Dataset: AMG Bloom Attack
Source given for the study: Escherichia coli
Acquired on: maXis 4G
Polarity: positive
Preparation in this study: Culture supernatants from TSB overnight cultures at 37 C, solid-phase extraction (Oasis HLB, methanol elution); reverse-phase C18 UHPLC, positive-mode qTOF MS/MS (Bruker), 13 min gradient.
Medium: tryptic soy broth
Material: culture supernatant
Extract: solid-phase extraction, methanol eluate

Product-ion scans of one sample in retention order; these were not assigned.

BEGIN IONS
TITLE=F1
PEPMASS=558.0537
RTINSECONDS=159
98.0109 2
125.9925 2
171.0646 5
199.0449 3
263.0096 32
264.0117 5
296.0529 2
360.0143 100
361.0171 21
END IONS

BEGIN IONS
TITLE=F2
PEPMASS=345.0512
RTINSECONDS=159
86.0536 26
110.0168 100
116.0131 33
178.0461 35
217.0437 8
223.0460 57
229.0422 52
234.0084 7
251.0264 69
252.0299 9
END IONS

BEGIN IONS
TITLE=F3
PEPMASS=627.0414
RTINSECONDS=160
120.0213 10
127.0238 14
155.0046 26
217.0262 18
229.0421 54
245.0084 9
286.0355 16
383.0405 100
384.0421 20
627.0405 76
END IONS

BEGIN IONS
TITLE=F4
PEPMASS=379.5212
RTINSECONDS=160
102.0045 56
118.0284 94
120.0214 48
143.0476 60
171.0292 54
217.0270 91
226.9912 63
245.0075 100
268.0346 56
344.0132 66
END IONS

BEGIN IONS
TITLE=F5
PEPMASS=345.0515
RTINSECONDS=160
86.0538 23
110.0169 100
116.0135 26
165.9800 8
178.0465 35
183.0597 8
223.0466 56
229.0427 56
251.0268 77
252.0293 10
END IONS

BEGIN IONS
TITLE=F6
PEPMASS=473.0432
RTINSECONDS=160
120.0208 7
217.0271 19
229.0425 100
230.0447 11
245.0078 12
376.0395 7
473.0449 6
END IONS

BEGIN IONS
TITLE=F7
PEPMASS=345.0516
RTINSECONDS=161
86.0542 25
110.0173 100
116.0129 29
165.9770 6
178.0468 25
183.0598 6
223.0452 44
229.0421 54
251.0271 69
252.0293 10
END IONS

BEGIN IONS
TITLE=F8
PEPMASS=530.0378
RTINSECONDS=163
120.0218 7
127.0242 26
155.0054 25
229.0424 100
230.0457 13
274.0218 3
302.0020 12
376.0400 8
399.0086 4
530.0380 16
END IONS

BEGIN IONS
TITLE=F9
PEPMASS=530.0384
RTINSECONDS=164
120.0218 8
127.0245 27
155.0058 25
229.0427 100
230.0473 10
274.0232 5
302.0022 11
376.0404 9
399.0100 5
530.0385 13
END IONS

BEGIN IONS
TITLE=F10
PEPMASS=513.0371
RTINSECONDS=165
120.0220 17
171.0662 33
199.0477 17
217.0287 15
226.9928 14
244.9947 100
245.9982 11
342.0159 14
344.0156 11
455.0425 15
END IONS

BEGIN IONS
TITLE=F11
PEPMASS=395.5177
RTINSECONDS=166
86.0538 38
116.0126 17
120.0223 34
127.0225 16
136.0094 82
202.9848 17
217.0301 35
229.0427 100
233.0188 23
245.0094 32
END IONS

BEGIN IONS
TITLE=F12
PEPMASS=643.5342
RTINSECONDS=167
86.0538 37
120.0216 24
216.0181 42
226.9933 27
244.0094 48
344.0134 100
345.0184 24
455.0458 20
583.0411 50
584.0464 22
END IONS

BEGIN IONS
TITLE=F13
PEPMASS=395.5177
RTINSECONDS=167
86.0525 77
116.0134 57
136.0076 86
171.0647 74
217.0284 54
227.0052 100
229.0449 99
233.0130 51
245.0087 66
282.9701 68
END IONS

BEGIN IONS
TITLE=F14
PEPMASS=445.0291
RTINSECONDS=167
127.0246 16
136.0096 100
155.0049 20
217.0296 24
229.0443 52
235.0306 54
245.0088 24
263.0134 18
383.0426 56
399.0079 27
END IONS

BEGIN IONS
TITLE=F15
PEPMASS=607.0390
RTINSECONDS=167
136.0096 15
155.0061 12
185.0753 12
213.0559 11
217.0269 10
230.0014 100
231.0049 13
287.0135 8
365.0409 11
594.0410 9
END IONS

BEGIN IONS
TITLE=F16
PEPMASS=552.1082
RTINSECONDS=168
86.0550 19
183.0606 25
211.0428 37
229.0441 100
230.0008 8
230.0474 18
324.0725 29
342.0732 11
439.0822 8
552.1082 75
END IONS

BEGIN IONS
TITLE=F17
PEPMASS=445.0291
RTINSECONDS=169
120.0223 14
136.0096 100
155.0072 16
217.0278 26
229.0440 53
235.0318 58
245.0101 19
263.0126 14
383.0428 46
399.0106 32
END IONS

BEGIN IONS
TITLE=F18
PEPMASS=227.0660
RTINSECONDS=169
86.0543 72
98.0488 5
114.0341 20
131.9097 6
154.0604 6
154.0863 31
157.0207 7
181.9961 6
199.0847 39
227.0655 100
END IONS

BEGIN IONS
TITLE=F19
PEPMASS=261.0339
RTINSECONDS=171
86.0542 25
103.0037 5
105.0171 6
114.0367 5
120.0226 100
121.0247 6
188.0524 12
216.0321 12
233.0540 27
261.0347 70
END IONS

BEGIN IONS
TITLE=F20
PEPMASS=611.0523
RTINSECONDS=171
120.0215 12
169.0523 26
197.0328 28
199.0500 11
217.0280 12
244.9955 100
245.9988 13
296.0542 20
342.0179 12
583.0416 19
END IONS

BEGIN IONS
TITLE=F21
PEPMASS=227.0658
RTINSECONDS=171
86.0544 45
114.0355 17
150.9953 4
153.0391 4
154.0839 18
155.0684 4
182.0668 23
199.0838 16
208.9399 3
227.0659 100
END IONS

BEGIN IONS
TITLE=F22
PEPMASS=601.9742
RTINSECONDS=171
86.0546 29
116.0136 70
120.0244 26
159.9726 29
166.9989 36
217.0280 84
245.0110 81
339.9666 46
360.0184 100
458.9836 27
END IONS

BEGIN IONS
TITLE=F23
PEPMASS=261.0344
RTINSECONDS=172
86.0542 34
87.0544 8
105.0197 7
114.0349 10
120.0234 96
121.0235 15
188.0531 33
216.0313 11
233.0516 33
261.0345 100
END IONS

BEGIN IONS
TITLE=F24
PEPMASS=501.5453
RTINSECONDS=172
86.0550 45
120.0218 27
136.0103 47
185.0762 58
213.0562 41
217.0289 33
229.0440 100
245.0098 27
383.0438 47
399.0118 23
END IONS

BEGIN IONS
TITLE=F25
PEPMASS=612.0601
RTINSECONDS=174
120.0232 20
169.0534 14
171.0664 15
173.9826 100
199.0482 20
217.0304 18
244.9988 24
259.0293 38
287.0118 66
344.0132 28
END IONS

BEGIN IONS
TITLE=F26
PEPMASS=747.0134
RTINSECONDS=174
86.0546 21
136.0103 15
233.0169 100
234.0198 14
260.9977 44
376.0072 93
377.0077 15
469.0197 32
604.0223 31
632.0051 31
END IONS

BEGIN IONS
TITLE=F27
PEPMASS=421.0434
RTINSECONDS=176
124.0506 3
136.0341 3
151.0504 69
152.0526 12
169.0548 3
179.0340 12
207.0136 100
208.0189 11
215.0370 76
216.0409 5
END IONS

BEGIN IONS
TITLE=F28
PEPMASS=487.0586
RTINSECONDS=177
132.0167 33
146.0232 10
188.0546 53
215.0364 100
229.0247 12
245.0523 16
273.0291 49
374.0289 42
375.0285 12
487.0582 47
END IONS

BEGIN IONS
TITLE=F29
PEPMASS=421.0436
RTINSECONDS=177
151.0493 74
152.0509 17
179.0324 25
190.9873 15
207.0150 100
208.0143 9
215.0380 45
229.0479 16
244.0238 8
378.0378 10
END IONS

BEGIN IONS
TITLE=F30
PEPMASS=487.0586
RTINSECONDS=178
132.0169 49
188.0518 58
189.0556 12
215.0366 100
216.0371 19
245.0492 23
273.0292 40
374.0254 30
375.0301 12
487.0593 44
END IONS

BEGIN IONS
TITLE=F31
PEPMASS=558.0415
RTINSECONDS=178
86.0549 27
150.9782 69
151.9601 30
162.9725 27
183.0631 22
211.0401 22
215.0369 53
219.0086 70
236.0254 100
264.0052 46
END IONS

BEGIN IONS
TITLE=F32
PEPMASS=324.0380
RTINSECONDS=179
137.0071 7
150.0056 2
151.0167 4
151.0513 6
167.0375 2
177.9907 3
179.0336 24
180.0367 3
207.0142 16
324.0377 100
END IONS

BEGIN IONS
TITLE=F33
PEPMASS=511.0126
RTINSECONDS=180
130.0031 27
131.0063 3
227.0101 54
228.0126 8
229.0464 18
254.9919 100
255.9941 18
282.9737 42
283.9756 5
379.9844 6
END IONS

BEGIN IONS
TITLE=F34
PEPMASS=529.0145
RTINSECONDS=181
130.0037 44
131.0059 5
227.0104 79
228.0135 8
229.0467 23
254.9928 100
255.9940 17
282.9740 50
283.9776 11
379.9799 13
END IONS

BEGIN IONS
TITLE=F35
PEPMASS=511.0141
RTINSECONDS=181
130.0037 23
227.0109 44
228.0166 5
229.0458 20
230.0489 3
254.9925 100
255.9958 19
282.9739 51
283.9759 9
379.9830 7
END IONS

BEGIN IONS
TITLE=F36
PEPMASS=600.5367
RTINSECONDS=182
86.0552 46
125.9934 27
229.0480 100
230.0079 23
235.0350 19
360.0260 33
383.0493 100
384.0455 31
411.0301 61
574.0096 22
END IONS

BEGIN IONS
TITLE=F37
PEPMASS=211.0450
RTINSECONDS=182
84.9241 4
86.0562 13
97.0200 5
98.0116 5
138.0708 6
154.0009 10
155.0910 4
183.0660 13
190.9806 5
211.0448 100
END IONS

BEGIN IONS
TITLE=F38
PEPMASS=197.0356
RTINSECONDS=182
119.9002 7
140.0056 7
141.0712 8
153.0674 7
154.0052 15
169.0545 28
170.0650 9
180.0283 14
181.9991 10
197.0340 100
END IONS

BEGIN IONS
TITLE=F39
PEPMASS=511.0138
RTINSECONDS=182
130.0048 19
227.0076 47
228.0128 24
229.0470 19
245.0103 11
254.9926 100
282.9740 26
283.9776 9
442.3331 7
511.0130 8
END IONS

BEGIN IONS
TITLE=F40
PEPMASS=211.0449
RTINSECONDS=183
86.0562 15
98.0107 5
114.0375 12
130.9825 4
153.9985 6
176.8939 4
183.0634 12
183.9940 3
200.0063 5
211.0435 100
END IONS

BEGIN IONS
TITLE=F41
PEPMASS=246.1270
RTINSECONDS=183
88.0345 6
89.0368 3
102.0431 3
120.0233 5
154.0072 10
183.0173 3
200.0156 4
202.9342 3
228.1272 10
246.1263 100
END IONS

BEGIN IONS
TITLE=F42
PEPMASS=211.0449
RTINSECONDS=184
86.0535 8
98.0105 8
138.0639 3
146.8930 3
153.9984 15
156.0010 4
182.0280 3
183.0599 6
194.0231 4
211.0448 100
END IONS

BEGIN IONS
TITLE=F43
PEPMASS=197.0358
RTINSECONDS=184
98.0131 6
123.0354 8
124.0531 10
142.0622 7
142.9933 7
154.0010 12
154.8981 6
169.0539 8
181.9444 12
197.0358 100
END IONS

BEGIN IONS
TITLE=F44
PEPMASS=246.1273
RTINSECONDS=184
88.0373 14
117.9904 6
139.9367 6
154.0025 11
161.9172 6
168.0015 6
174.0051 7
206.0032 8
218.9835 8
246.1265 100
END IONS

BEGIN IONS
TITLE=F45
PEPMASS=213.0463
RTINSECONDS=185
83.0457 4
100.0147 7
126.9347 5
141.0730 5
154.0084 6
155.0768 5
183.0524 4
185.0706 4
211.0489 4
213.0480 100
END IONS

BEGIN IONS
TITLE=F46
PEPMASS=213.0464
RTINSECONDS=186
87.0622 2
117.9762 2
139.0651 4
146.9401 2
166.0260 2
184.0666 3
185.0788 4
191.0164 2
209.9770 3
213.0463 100
END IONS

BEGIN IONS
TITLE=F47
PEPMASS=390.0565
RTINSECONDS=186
120.0251 9
130.0045 6
132.0192 32
188.0549 66
189.0601 8
245.0495 19
273.0284 18
277.0248 100
278.0243 10
390.0583 40
END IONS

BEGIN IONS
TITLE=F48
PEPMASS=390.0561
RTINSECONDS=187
119.0197 9
120.0242 17
130.0045 9
132.0175 33
188.0553 100
189.0576 13
245.0490 28
273.0305 42
277.0245 94
390.0544 47
END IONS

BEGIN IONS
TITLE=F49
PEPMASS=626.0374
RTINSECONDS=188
177.9777 58
183.0636 37
205.9605 51
211.0450 60
273.0070 100
274.0096 18
300.9892 51
326.0557 73
397.9970 66
511.0270 13
END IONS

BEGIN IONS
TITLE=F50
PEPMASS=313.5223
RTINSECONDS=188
86.0561 19
116.0169 68
159.9758 12
177.9783 81
183.0630 16
187.9593 15
205.9604 62
273.0081 100
274.0099 21
300.9894 79
END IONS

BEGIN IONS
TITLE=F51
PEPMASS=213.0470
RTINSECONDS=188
86.0571 2
95.0013 1
123.0349 1
140.0789 1
184.0608 2
189.9164 2
194.0317 2
195.9697 2
211.0499 3
213.0462 100
END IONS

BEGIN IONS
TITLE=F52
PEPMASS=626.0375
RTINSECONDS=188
116.0161 20
177.9787 64
183.0640 39
205.9600 49
211.0455 52
273.0077 100
274.0111 14
300.9890 47
326.0553 70
397.9980 50
END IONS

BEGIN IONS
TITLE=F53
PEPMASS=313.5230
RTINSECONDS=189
86.0554 15
116.0166 66
159.9762 13
177.9797 55
178.9823 12
187.9586 10
205.9601 49
273.0070 100
274.0070 10
300.9890 47
END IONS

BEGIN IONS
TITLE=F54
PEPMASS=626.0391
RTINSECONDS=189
116.0160 18
177.9776 65
183.0639 37
205.9594 54
211.0453 51
229.0494 13
273.0076 100
300.9899 48
326.0562 61
397.9972 62
END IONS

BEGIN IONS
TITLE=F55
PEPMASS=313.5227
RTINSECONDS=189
86.0565 24
116.0151 55
131.9979 10
177.9774 61
178.9833 9
205.9611 38
273.0075 100
274.0166 10
300.9868 51
301.9908 9
END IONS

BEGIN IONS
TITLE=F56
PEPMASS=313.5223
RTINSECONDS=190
86.0568 26
116.0169 26
159.9770 14
177.9786 66
205.9646 42
227.9886 10
230.9809 15
273.0060 100
274.0119 22
300.9912 53
END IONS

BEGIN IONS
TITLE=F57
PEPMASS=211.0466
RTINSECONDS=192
86.0601 8
98.0148 6
111.9811 3
138.0633 3
154.0013 3
170.8663 3
182.0361 3
183.0655 5
186.9531 3
211.0469 100
END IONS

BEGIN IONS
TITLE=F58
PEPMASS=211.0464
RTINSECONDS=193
86.0568 26
93.0227 4
98.0148 10
112.0159 4
114.0371 7
149.9956 5
150.9953 4
183.0618 9
184.0467 3
211.0474 100
END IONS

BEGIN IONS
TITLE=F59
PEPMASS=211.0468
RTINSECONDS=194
86.0566 12
95.0428 2
98.0141 6
115.0008 4
137.0404 3
154.0027 5
177.9695 3
183.0671 10
185.0901 2
211.0477 100
END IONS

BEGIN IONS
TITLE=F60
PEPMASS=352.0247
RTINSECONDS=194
107.0083 9
116.0150 30
145.0309 9
179.0343 100
195.0173 17
235.0007 95
235.0704 10
283.9679 20
338.9688 10
352.0231 72
END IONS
